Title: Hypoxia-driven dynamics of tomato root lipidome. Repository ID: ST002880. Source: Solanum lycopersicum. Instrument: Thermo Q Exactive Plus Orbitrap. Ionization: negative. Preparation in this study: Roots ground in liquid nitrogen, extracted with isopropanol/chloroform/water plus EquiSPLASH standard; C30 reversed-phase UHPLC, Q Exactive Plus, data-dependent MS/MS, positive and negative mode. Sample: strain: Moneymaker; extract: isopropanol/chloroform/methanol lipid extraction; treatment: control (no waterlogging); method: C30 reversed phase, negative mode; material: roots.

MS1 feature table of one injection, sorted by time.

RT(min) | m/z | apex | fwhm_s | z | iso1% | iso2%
7.81 | 613.433 | 1.2e5 | 21 | 1 | 45 | -
7.84 | 605.407 | 3.2e5 | 8 | 1 | 31 | -
7.84 | 401.881 | 9.2e4 | 185 | - | - | -
7.84 | 132.973 | 6.0e4 | 27 | - | - | -
7.87 | 641.427 | 4.3e5 | 13 | 1 | 40 | 12
7.87 | 561.380 | 2.3e5 | 9 | 1 | 39 | -
7.87 | 115.961 | 1.6e5 | 17 | - | - | -
7.87 | 642.347 | 1.3e5 | 16 | 1 | 51 | -
7.87 | 159.041 | 8.5e4 | 16 | - | - | -
7.87 | 116.969 | 8.2e4 | 16 | - | - | -
7.89 | 699.470 | 7.4e4 | 13 | 1 | 33 | -
7.89 | 667.444 | 6.9e4 | 19 | - | - | -
7.92 | 335.912 | 1.1e5 | 30 | - | - | -
7.92 | 112.998 | 6.7e4 | 19 | - | - | -
7.94 | 419.876 | 8.2e4 | 68 | - | - | -
7.97 | 115.915 | 2.0e5 | 25 | - | - | -
7.97 | 834.551 | 7.4e4 | 27 | 1 | 33 | -
8.00 | 213.910 | 3.2e5 | 209 | - | - | -
8.02 | 112.998 | 6.8e4 | 25 | - | - | -
8.05 | 100.925 | 6.4e5 | 14 | - | - | -
8.05 | 157.900 | 1.4e5 | 281 | - | - | -
8.05 | 746.498 | 7.6e4 | 32 | - | - | -
8.08 | 116.923 | 1.1e5 | 46 | - | - | -
8.10 | 131.914 | 3.6e5 | 184 | 1 | 17 | -
8.10 | 160.990 | 1.4e5 | 202 | - | - | -
8.10 | 144.865 | 1.1e5 | 76 | - | - | -
8.10 | 193.931 | 7.9e4 | 14 | - | - | -
8.10 | 119.931 | 7.1e4 | 44 | - | - | -
8.13 | 101.923 | 2.1e5 | 110 | - | - | -
8.13 | 115.915 | 2.1e5 | 67 | - | - | -
8.13 | 144.916 | 1.4e5 | 84 | - | - | -
8.16 | 610.409 | 1.5e5 | 10 | - | - | -
8.16 | 132.927 | 7.5e4 | 132 | - | - | -
8.18 | 627.448 | 4.0e5 | 8 | 1 | 42 | -
8.18 | 144.928 | 1.2e5 | 59 | - | - | -
8.18 | 214.909 | 1.0e5 | 125 | - | - | -
8.21 | 115.879 | 2.1e5 | 43 | - | - | -
8.24 | 605.406 | 3.6e5 | 21 | 1 | 39 | 9
8.24 | 102.931 | 2.6e5 | 160 | - | - | -
8.24 | 115.925 | 8.6e4 | 30 | - | - | -
8.24 | 159.982 | 6.2e4 | 11 | - | - | -
8.26 | 118.935 | 2.3e5 | 224 | - | - | -
8.26 | 115.959 | 2.1e5 | 29 | - | - | -
8.26 | 118.931 | 1.7e5 | 120 | - | - | -
8.26 | 832.535 | 1.6e5 | 10 | 1 | 61 | -
8.26 | 158.968 | 1.5e5 | 21 | - | - | -
8.26 | 499.364 | 8.0e4 | 16 | - | - | -
8.26 | 100.965 | 6.1e4 | 75 | - | - | -
8.29 | 117.924 | 2.7e5 | 154 | - | - | -
8.29 | 423.327 | 7.8e4 | 11 | - | - | -
8.32 | 116.968 | 1.1e5 | 83 | - | - | -
8.34 | 527.396 | 1.3e5 | 21 | 1 | 42 | -
8.34 | 707.405 | 1.2e5 | 8 | - | - | -
8.37 | 580.362 | 6.3e5 | 11 | 1 | 30 | -
8.37 | 130.928 | 4.9e5 | 62 | - | - | -
8.37 | 287.904 | 7.1e4 | 73 | - | - | -
8.37 | 449.364 | 6.2e4 | 11 | - | - | -
8.39 | 144.867 | 9.2e4 | 21 | - | - | -
8.42 | 522.357 | 5.0e5 | 10 | 1 | 39 | -
8.42 | 210.916 | 1.6e5 | 133 | - | - | -
8.45 | 159.982 | 6.8e4 | 32 | - | - | -
8.47 | 734.477 | 1.6e5 | 8 | 1 | 33 | -
8.47 | 923.507 | 9.5e4 | 11 | 1 | 53 | -
8.47 | 625.432 | 7.2e4 | 22 | 1 | 57 | -
8.50 | 597.189 | 5.9e4 | 22 | - | - | -
8.53 | 840.540 | 1.7e5 | 24 | 1 | 41 | -
8.53 | 144.979 | 1.0e5 | 40 | - | - | -
8.55 | 744.483 | 2.4e5 | 8 | 1 | 31 | -
8.55 | 115.961 | 1.6e5 | 6 | - | - | -
8.55 | 158.968 | 1.6e5 | 29 | - | - | -
8.55 | 115.916 | 1.6e5 | 13 | - | - | -
8.55 | 116.924 | 1.5e5 | 32 | - | - | -
8.55 | 159.041 | 1.1e5 | 13 | - | - | -
8.55 | 842.554 | 9.8e4 | 22 | - | - | -
8.55 | 116.969 | 9.5e4 | 13 | - | - | -
8.55 | 443.824 | 6.8e4 | 89 | - | - | -
8.58 | 115.880 | 1.7e5 | 22 | - | - | -
8.58 | 116.887 | 9.3e4 | 24 | - | - | -
8.61 | 114.989 | 1.3e5 | 164 | - | - | -
8.61 | 729.178 | 8.8e4 | 10 | 1 | 49 | -
8.61 | 127.039 | 8.6e4 | 62 | - | - | -
8.63 | 327.291 | 2.5e5 | 10 | 1 | 24 | -
8.66 | 513.380 | 2.1e5 | 16 | 1 | 40 | -
8.66 | 754.503 | 8.4e4 | 21 | - | - | -
8.66 | 783.452 | 6.6e4 | 8 | - | - | -
8.74 | 461.364 | 1.7e5 | 16 | - | - | -
8.76 | 564.367 | 6.3e4 | 19 | - | - | -
8.79 | 399.348 | 2.1e5 | 10 | 1 | 21 | -
8.79 | 112.980 | 1.5e5 | 33 | - | - | -
8.79 | 115.961 | 1.4e5 | 16 | - | - | -
8.79 | 695.474 | 9.1e4 | 16 | - | - | -
8.79 | 116.969 | 7.3e4 | 16 | - | - | -
8.82 | 161.893 | 6.5e4 | 17 | - | - | -
8.84 | 100.925 | 5.6e5 | 21 | - | - | -
8.84 | 274.896 | 2.1e5 | 227 | - | - | -
8.84 | 158.969 | 1.7e5 | 22 | - | - | -
8.84 | 158.911 | 1.3e5 | 11 | - | - | -
8.84 | 113.024 | 1.2e5 | 13 | - | - | -
8.84 | 159.041 | 1.2e5 | 16 | - | - | -
8.84 | 144.867 | 7.1e4 | 8 | - | - | -
